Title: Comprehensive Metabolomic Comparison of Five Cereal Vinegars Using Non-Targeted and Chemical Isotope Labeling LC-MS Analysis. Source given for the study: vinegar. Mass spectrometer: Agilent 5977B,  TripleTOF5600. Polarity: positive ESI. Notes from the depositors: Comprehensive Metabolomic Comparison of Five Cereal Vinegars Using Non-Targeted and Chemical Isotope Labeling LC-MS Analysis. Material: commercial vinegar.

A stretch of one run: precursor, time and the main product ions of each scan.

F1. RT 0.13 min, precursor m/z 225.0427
# Product m/z  INTENSITY (%)
209.0286  90
207.0407  3
193.0004  100
191.0175  10
191.0019  5
178.9845  3
166.9735  2
162.9451  5
142.9928  9
135.0112  7
133.0131  2
120.9993  5
120.9858  8
117.0109  8
105.0333  15
95.0823  4
75.0325  5
73.0486  11
73.0281  3
72.9389  6

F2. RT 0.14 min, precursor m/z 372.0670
# Product m/z  INTENSITY (%)
356.0777  50
282.0585  33
268.0106  54
267.9929  65
267.0039  16
266.0227  24
266.0058  11
265.0112  16
251.9754  100
250.9712  39
250.9614  37
249.9967  13
249.9876  21
249.9680  10
248.9872  52
223.9383  15
222.9412  22
207.0011  24
192.9857  14
191.0165  5
178.9714  13
134.0177  12
98.9868  12
74.0499  27
73.0595  11
73.0479  70
55.0562  7

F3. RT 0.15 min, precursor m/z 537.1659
# Product m/z  INTENSITY (%)
282.0490  100
281.0443  67
266.0346  7
208.0288  6
148.0614  21
147.0597  11
73.0492  4

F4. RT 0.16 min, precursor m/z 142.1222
# Product m/z  INTENSITY (%)
100.9314  12
97.9697  16
96.0814  4
83.0818  2
82.9467  2
72.9389  18
71.9302  11
70.0657  4
68.0532  2
64.9789  2
56.9453  100
56.0549  5
55.9367  50
55.0560  8

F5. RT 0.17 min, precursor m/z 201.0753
# Product m/z  INTENSITY (%)
183.1204  10
183.0883  13
144.9597  12
144.9512  9
141.9567  64
140.9196  6
137.9632  6
129.9603  25
128.1371  8
113.9604  16
112.9562  8
100.9313  35
98.9792  11
98.0940  7
97.9704  100
96.9374  14
85.9477  7
84.9632  18
72.9399  32
71.9285  6
70.9613  8
70.9417  6
68.9424  6
62.9865  10
56.9459  100
55.9384  35
55.0569  5
53.9435  5

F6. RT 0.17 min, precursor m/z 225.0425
# Product m/z  INTENSITY (%)
209.0302  100
208.0298  4
207.0376  8
192.9991  96
191.0123  3
191.0035  7
182.9724  2
177.9815  3
177.9730  3
166.9799  6
164.9667  13
162.9475  10
133.0129  6
120.9962  7
118.9991  2
114.9992  3
111.9826  2
105.0334  4
84.9627  2
77.0393  4
75.0293  5

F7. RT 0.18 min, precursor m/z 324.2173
# Product m/z  INTENSITY (%)
279.0898  55
236.8530  19
205.0837  7
201.0443  40
167.0401  4
149.0213  100
121.0262  4

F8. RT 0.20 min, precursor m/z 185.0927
# Product m/z  INTENSITY (%)
169.0763  13
143.9293  29
127.0527  5
126.9732  43
122.9496  21
120.9571  5
115.9632  18
115.0545  21
114.9493  31
102.9312  5
99.9706  19
98.9612  89
92.8973  9
86.0982  4
85.9385  4
84.9626  100
71.9569  12
70.9415  22
70.0642  20
60.0464  6
58.9456  54
57.9436  15
57.9366  72
56.9646  11
55.9393  11
55.0598  18
54.9495  14
53.9397  12

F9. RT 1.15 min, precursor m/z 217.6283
# Product m/z  INTENSITY (%)
200.1301  38
176.9591  57
176.1196  12
174.9668  6
157.9577  40
156.9536  11
155.0692  56
154.9533  28
132.9659  5
130.9577  31
129.0040  15
98.0985  38
86.9975  4
86.9633  4
84.9616  100
84.0788  29
83.0457  12
81.0293  8
72.0815  4
70.0654  19
68.9818  66
68.0518  19
67.9989  11
67.0525  4
66.0188  11

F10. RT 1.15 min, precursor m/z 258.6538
# Product m/z  INTENSITY (%)
232.1482  21
222.9477  61
213.0060  20
200.9765  24
199.9440  26
198.9424  53
197.1084  19
195.1213  21
182.9650  75
177.1011  20
165.0968  13
156.9621  13
156.9571  19
154.9515  17
150.9720  17
148.9414  17
138.0461  16
124.9387  38
120.0438  15
113.0694  14
108.9614  71
97.0798  48
84.9595  47
84.0840  34
84.0462  28
70.0671  100
68.9887  17
68.0511  17

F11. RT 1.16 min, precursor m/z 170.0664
# Product m/z  INTENSITY (%)
129.0221  2
111.0093  5
110.0102  11
86.9932  17
83.0144  2
69.9836  4
68.9840  100
67.0225  3
66.0212  12

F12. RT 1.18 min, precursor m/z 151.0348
# Product m/z  INTENSITY (%)
110.0093  19
96.9891  3
86.9934  4
82.0150  6
68.9843  100
66.0210  32

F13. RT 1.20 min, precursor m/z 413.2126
# Product m/z  INTENSITY (%)
413.2143  100
395.1983  20
378.1749  29
377.1898  36
360.1638  19
359.1773  6
298.9437  10
296.9413  4
234.1340  25
233.1438  5
232.1222  4
216.1221  95
215.1380  7
198.9409  3
198.1129  33
184.9601  14
183.9608  6
182.9625  18
180.0982  4
156.0997  4
154.0847  9
150.0876  5
140.9706  4
138.9709  5
85.0284  3
84.0829  11
72.0831  8
70.0670  3

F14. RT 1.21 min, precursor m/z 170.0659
# Product m/z  INTENSITY (%)
110.0047  8
96.9847  2
86.9903  17
85.0270  3
82.0133  3
70.9806  3
69.9825  4
68.9824  100
66.0192  12

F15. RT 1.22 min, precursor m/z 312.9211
# Product m/z  INTENSITY (%)
296.8210  5
272.8836  9
229.8917  5
225.9390  26
224.9309  8
222.9401  5
213.9169  8
198.9406  100
198.8847  7
184.9516  9
183.9698  8
183.9609  28
182.9625  30
181.9540  19
170.9398  9
155.9651  13
154.9535  22
139.9740  11
139.9173  11
138.9720  8
124.9397  19
110.9672  4
109.9671  12
108.9624  19
84.9615  71
84.0830  9
82.9795  5
71.9518  5

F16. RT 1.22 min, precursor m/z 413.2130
# Product m/z  INTENSITY (%)
413.2152  84
395.1978  19
378.2009  5
378.1721  24
377.2069  12
377.1854  21
360.1644  31
348.9396  5
298.9414  11
251.1610  6
246.9028  5
234.1325  27
222.9419  6
216.1232  100
215.1416  9
198.9445  5
198.1129  44
184.9594  14
182.9633  13
156.1010  7
154.0872  11
150.0886  4
142.0867  4
138.9730  6
110.9618  5
84.0822  15
72.0844  12
70.0664  6

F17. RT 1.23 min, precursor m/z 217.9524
# Product m/z  INTENSITY (%)
214.9357  4
201.1189  3
200.1301  6
198.8783  3
197.0433  4
184.9027  3
184.0889  3
162.9316  2
162.0833  3
161.9352  2
160.9362  7
156.1004  2
147.1073  2
144.9308  6
144.9199  2
142.9233  6
130.0880  7
129.1010  5
127.9203  3
108.9582  7
84.9596  12
84.0816  100
70.0658  3
56.0533  9

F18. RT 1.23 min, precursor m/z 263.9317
# Product m/z  INTENSITY (%)
258.9535  19
256.8661  19
245.0520  32
245.0385  25
213.8983  44
202.8898  23
185.9537  33
185.0279  63
184.9181  44
178.9180  62
167.0207  68
160.9368  20
158.8999  30
157.0412  30
155.0192  100
149.0052  20
145.9392  44
144.9435  19
144.9257  24
143.0180  86
142.9151  39
139.0231  31
127.0301  18
109.0113  42
101.0101  20
82.9999  60
70.0639  29
68.9837  18

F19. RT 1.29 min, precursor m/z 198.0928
# Product m/z  INTENSITY (%)
156.0774  31
152.0859  4
110.0709  100
97.0297  7
95.0633  6
95.0583  4
93.0467  25
85.0304  19
83.0619  45
82.0543  10
81.0461  9
73.0314  3
69.0357  12
66.0406  2
61.0295  3
56.0511  10

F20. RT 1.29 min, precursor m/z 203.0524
# Product m/z  INTENSITY (%)
203.0533  15
185.1109  3
158.1305  12
140.1111  2
71.0639  7
70.0679  100

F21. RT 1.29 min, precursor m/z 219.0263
# Product m/z  INTENSITY (%)
156.1032  4
148.0624  3
147.1208  3
147.1061  3
130.0859  15
130.0518  2
129.1017  13
102.0560  3
84.0823  100
84.0456  5
70.0677  3
69.0578  2
67.0564  5
56.0539  11

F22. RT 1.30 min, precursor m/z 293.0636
# Product m/z  INTENSITY (%)
293.0673  100
209.1304  11
158.0863  6
118.0866  3
71.0716  5
70.0659  13

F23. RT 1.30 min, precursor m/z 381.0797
# Product m/z  INTENSITY (%)
381.0814  100
363.1771  10
363.1603  2
345.1659  7
345.1358  4
327.1424  14
309.1552  3
309.1416  3
297.1437  46
297.1080  8
273.1330  2
255.1352  3
251.1295  2
231.1374  2
225.1223  7
220.0974  3
219.1386  2
185.1248  2
174.0864  3
148.0609  2
138.0614  2
138.0538  2
130.0873  4
128.0743  3
122.0621  3
96.0795  2
96.0468  2
84.0830  7

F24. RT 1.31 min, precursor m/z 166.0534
# Product m/z  INTENSITY (%)
149.0298  23
102.0562  29
86.0990  3
86.0077  3
85.0318  5
84.0446  10
75.0283  16
74.0612  9
74.0248  85
65.0117  7
62.9911  4
57.0370  4
56.0523  100
54.0383  5

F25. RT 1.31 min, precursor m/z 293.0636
# Product m/z  INTENSITY (%)
293.0635  100
234.0809  18
211.0859  9
149.0842  7
146.0720  18
144.0578  14
131.0508  3
130.0800  3
130.0477  13
129.1057  7
127.0567  26
126.0563  7
115.0914  9
100.0787  25
98.0666  20
97.0292  26
86.0617  8
85.0493  19
84.0796  21
84.0459  11
74.0658  8
72.0837  7
71.0724  12
70.0696  29
60.0455  17

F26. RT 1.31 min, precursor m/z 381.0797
# Product m/z  INTENSITY (%)
381.0761  78
363.1685  23
345.1626  38
327.1527  23
309.1449  7
297.1417  100
297.1015  6
279.1328  12
251.1425  7
228.1168  4
228.0809  4
225.1260  6
219.1357  5
216.1193  34
198.1120  20
198.0773  16
182.1156  11
180.1004  15
168.1068  5
154.0835  7
150.0917  31
138.0548  6
136.0734  5
127.0141  5
98.9868  9
84.0799  7
81.0354  5
72.0818  13

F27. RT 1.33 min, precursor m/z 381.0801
# Product m/z  INTENSITY (%)
381.0798  21
363.1758  13
345.1634  47
327.1537  21
309.1470  5
309.1292  3
299.1553  4
297.1436  100
279.1357  11
251.1386  4
246.0943  8
231.1338  3
226.1079  3
219.1332  7
216.1219  29
198.1109  13
198.0740  9
182.1185  5
180.1008  8
172.0657  3
154.0834  5
150.0895  26
130.0527  3
126.0549  3
98.9845  3
97.0314  3
84.0827  4
72.0826  7

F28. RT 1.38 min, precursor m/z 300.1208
# Product m/z  INTENSITY (%)
282.1096  8
272.1218  2
223.1051  4
184.0716  100
183.0943  4
166.0614  11
163.0155  2
124.9994  34
117.0534  4
111.0738  4
110.0718  3
104.1071  37
98.9847  8
86.0979  31
71.0750  10
60.0838  8
56.0521  2

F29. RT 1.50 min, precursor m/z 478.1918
# Product m/z  INTENSITY (%)
182.0804  100
165.0537  88
147.0431  17
136.0752  73
123.0434  19
119.0491  12
95.0504  2
91.0552  6

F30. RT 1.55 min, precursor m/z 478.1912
# Product m/z  INTENSITY (%)
478.1970  7
270.1420  3
270.0921  11
226.1522  6
209.1269  3
182.0809  100
165.0540  65
147.0450  17
136.0754  54
123.0418  17
119.0480  12
95.0479  3
91.0528  3

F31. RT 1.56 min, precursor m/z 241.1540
# Product m/z  INTENSITY (%)
241.1523  100
196.0952  11
195.1522  1
168.1008  2
162.0565  1
158.0800  2
144.0998  3
131.0711  1
128.1058  3
126.0997  1
121.0579  1
116.0719  1
114.0544  1
98.0946  2
98.0569  1
91.0535  1
84.0821  7
84.0423  1
81.0372  1
70.0664  3
68.0498  1
58.0680  14
55.0170  1
53.0427  1

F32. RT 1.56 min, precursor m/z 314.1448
# Product m/z  INTENSITY (%)
296.1703  4
296.1475  10
278.1013  4
250.0992  3
237.1297  3
213.1212  19
199.1074  7
175.1239  3
171.1122  14
145.0522  5
140.0725  4
135.0639  32
127.0381  5
117.0533  100
116.0696  9
112.0750  4
99.0439  3
97.0274  4
85.0292  20
81.0305  2
75.0432  4
74.0618  4
70.0668  30
69.0368  6
61.0304  8
57.0362  19

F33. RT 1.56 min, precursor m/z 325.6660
# Product m/z  INTENSITY (%)
293.1169  13
272.1788  74
255.1422  29
237.1252  69
233.0952  19
228.1009  18
193.0954  14
192.1086  19
192.0964  10
182.0872  30
175.1173  68
174.0904  25
164.0693  13
158.0940  17
146.0595  19
145.0492  21
136.0764  100
135.0695  33
119.0517  18
116.0754  13
110.0737  39
107.0479  12
101.0723  12
98.9754  13
91.0562  18
85.0313  37
74.0630  36
70.0679  60

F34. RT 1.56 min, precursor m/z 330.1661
# Product m/z  INTENSITY (%)
233.1118  14
197.1269  26
169.1321  72
72.0830  11
70.0670  100

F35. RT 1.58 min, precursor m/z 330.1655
# Product m/z  INTENSITY (%)
330.1649  15
233.1121  10
197.1289  19
169.1333  51
72.0825  9
70.0671  100

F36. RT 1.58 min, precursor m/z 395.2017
# Product m/z  INTENSITY (%)
395.1989  9
377.1904  23
359.1784  72
341.1662  32
323.1510  7
313.1724  3
311.1582  100
293.1484  10
264.0997  5
258.1304  3
246.0928  6
245.1420  4
233.1470  9
230.1358  54
212.1250  23
210.1119  5
198.0749  11
196.1333  10
194.1159  9
188.0904  6
164.1063  31
144.0639  4
138.0561  3
128.1051  5
98.0946  3
96.0454  6
86.0976  11
69.0728  4

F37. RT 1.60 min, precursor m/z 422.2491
# Product m/z  INTENSITY (%)
422.2460  54
404.2370  21
386.2251  30
369.2005  5
368.2111  19
368.1846  26
350.1728  11
338.2052  100
321.1789  7
260.2026  5
243.1705  8
241.1547  59
235.1464  6
230.1396  17
228.1220  7
225.1234  14
225.0873  12
221.1266  12
210.1119  7
208.0633  5
201.0849  5
196.1307  6
195.1495  21
194.1177  6
179.1200  6
164.1076  9
84.0826  21
82.0665  11

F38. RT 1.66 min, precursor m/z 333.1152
# Product m/z  INTENSITY (%)
333.1107  100
297.1570  4
267.1389  4
226.0396  8
202.0700  7
184.0598  15
166.0838  2
165.0143  4
164.9916  3
164.1036  2
158.1191  7
158.0880  3
157.1454  3
156.0630  42
154.0533  4
133.1050  4
132.1017  91
130.0616  6
112.1132  5
110.0598  3
90.0533  3
87.0983  6
86.0971  90
84.0455  6
82.0667  2
74.0598  2
72.0798  2
69.0774  2

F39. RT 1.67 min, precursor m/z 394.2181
# Product m/z  INTENSITY (%)
348.1442  14
304.0405  6
263.1279  54
263.0470  11
245.1161  17
245.1031  9
233.1362  9
230.0569  19
227.1077  7
215.1446  7
204.0250  8
200.0319  7
183.1117  6
180.0754  5
180.0586  9
175.1292  4
174.0777  100
166.0474  10
165.0523  7
156.0610  12
146.0800  85
142.0459  5
132.0978  25
98.9752  8
86.0991  15
84.0446  9
74.0619  62
56.0510  7

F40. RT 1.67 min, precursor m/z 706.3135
# Product m/z  INTENSITY (%)
706.3224  30
688.2313  24
688.1906  11
575.1119  10
494.1950  13
494.1587  9
493.1870  38
492.2155  16
454.1714  9
407.1592  8
397.1425  12
364.1247  8
361.1175  8
311.1307  17
308.0438  7
276.1495  13
265.0934  46
264.1459  10
259.1044  7
229.0687  24
211.0573  25
205.0698  15
202.1044  6
199.0572  9
175.0573  5
132.1033  100
115.0423  5
86.0963  26

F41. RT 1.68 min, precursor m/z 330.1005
# Product m/z  INTENSITY (%)
312.0894  4
266.1204  3
243.1639  4
223.0417  100
208.0164  13
207.0872  4
207.0135  5
192.0731  6
191.0713  9
191.0189  4
190.0092  13
179.0131  8
175.0384  4
167.0709  6
163.0159  4
162.0127  19
161.0081  5
156.1387  4
154.1258  3
153.1403  3
151.0751  3
151.0255  4
147.0424  6
135.0283  3
134.0171  9
133.0103  6
131.0484  4
84.0822  6

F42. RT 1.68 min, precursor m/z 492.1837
# Product m/z  INTENSITY (%)
474.1493  3
407.1546  60
379.3094  5
361.1626  11
361.1137  9
286.1340  7
286.0839  48
280.1158  4
278.1259  4
278.0976  9
272.1577  10
260.1042  100
258.0835  29
240.1078  3
228.1259  3
215.1394  12
200.1314  6
199.1005  3
189.1204  11
185.1310  3
185.0609  4
182.0780  4
174.0781  14
166.0569  3
158.0598  7
120.0453  3
116.0678  5
86.0951  11

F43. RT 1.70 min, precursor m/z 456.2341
# Product m/z  INTENSITY (%)
438.2169  31
420.2012  20
420.1604  9
402.2095  6
402.1791  27
385.1831  6
372.1889  100
372.1411  12
355.1636  11
277.1521  8
276.1449  12
275.1384  47
258.1363  12
255.1345  5
255.0990  9
230.1202  5
229.1339  15
225.1270  8
213.1229  7
198.0916  7
183.1156  6
175.1169  4
158.0901  8
143.0843  4
132.1056  6
120.0817  9
84.0819  20
82.0670  7

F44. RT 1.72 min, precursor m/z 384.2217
# Product m/z  INTENSITY (%)
366.1908  3
293.1131  6
269.1073  3
252.0734  96
234.0627  14
206.0687  10
205.0885  3
203.0669  6
199.1053  6
192.0497  19
188.0550  20
186.0767  3
182.0841  8
175.0714  4
165.0528  5
162.0764  38
160.0709  3
156.0791  3
148.0618  8
146.0501  3
136.0772  10
136.0626  19
135.0660  4
132.1021  100
123.0399  3
91.0558  4
86.0970  68
85.0314  3

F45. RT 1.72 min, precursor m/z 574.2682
# Product m/z  INTENSITY (%)
574.2751  7
538.1587  7
484.1059  12
376.0898  14
360.2247  19
359.2317  16
350.0792  11
294.1901  7
268.0677  16
253.1200  21
229.0750  21
215.1313  6
213.1632  6
213.1398  19
206.0460  10
200.1372  4
199.0665  8
195.0292  8
185.1670  29
148.0819  14
147.0843  9
147.0737  23
143.1237  5
136.0784  8
132.1013  100
120.0787  12
86.0971  53
72.0808  5

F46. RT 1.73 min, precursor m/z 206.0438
# Product m/z  INTENSITY (%)
206.0463  100
188.0357  64
160.0404  19
146.0177  2
144.0452  32
132.0449  50
117.0345  4
116.0482  19
114.9471  5
113.9589  3
105.0351  15
104.0516  9
90.0364  3
89.0401  19
86.0957  38
85.0681  3
77.0424  11
72.9402  7
69.0713  16
63.0247  3
57.0345  6
51.0279  4

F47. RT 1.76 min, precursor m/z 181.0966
# Product m/z  INTENSITY (%)
181.0946  100
153.1056  14
152.0630  3
151.0856  4
133.0774  5
125.0692  59
84.0423  9
80.0475  3
70.0659  67
68.0482  10
56.0581  2
56.0511  5

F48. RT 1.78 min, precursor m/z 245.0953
# Product m/z  INTENSITY (%)
181.0986  100
153.1015  8
153.0652  2
125.0710  38
98.0615  2
84.0450  5
70.0674  25

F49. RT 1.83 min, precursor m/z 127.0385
# Product m/z  INTENSITY (%)
127.0358  87
109.0262  29
85.0286  3
83.0137  10
81.0316  12
71.0151  15
69.0309  3
68.9984  100
63.0269  5
55.0206  31
53.0401  16
53.0041  44
51.0259  4
50.0188  6

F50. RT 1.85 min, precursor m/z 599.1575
# Product m/z  INTENSITY (%)
563.2241  6
545.2338  3
361.1673  3
350.1266  2
328.1371  29
311.0739  100
310.1286  87
292.1139  27
264.1190  16
228.1328  3
215.1317  6
185.0405  7
166.0828  6
149.0253  8
132.0773  5
120.0807  3
118.0634  3

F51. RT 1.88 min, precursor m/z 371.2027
# Product m/z  INTENSITY (%)
371.2053  24
355.0694  38
281.0545  18
268.9769  9
266.9987  100
265.0277  8
265.0121  5
251.1082  3
250.9669  47
248.9895  14
238.0904  5
235.0580  6
226.0840  4
222.9375  10
209.0880  6
207.0310  7
206.9916  4
201.1245  3
191.0033  5
189.0392  3
178.9656  10
147.0611  4
133.0134  6
129.0604  4
111.0555  3
84.0477  4
73.0475  39
70.0657  7
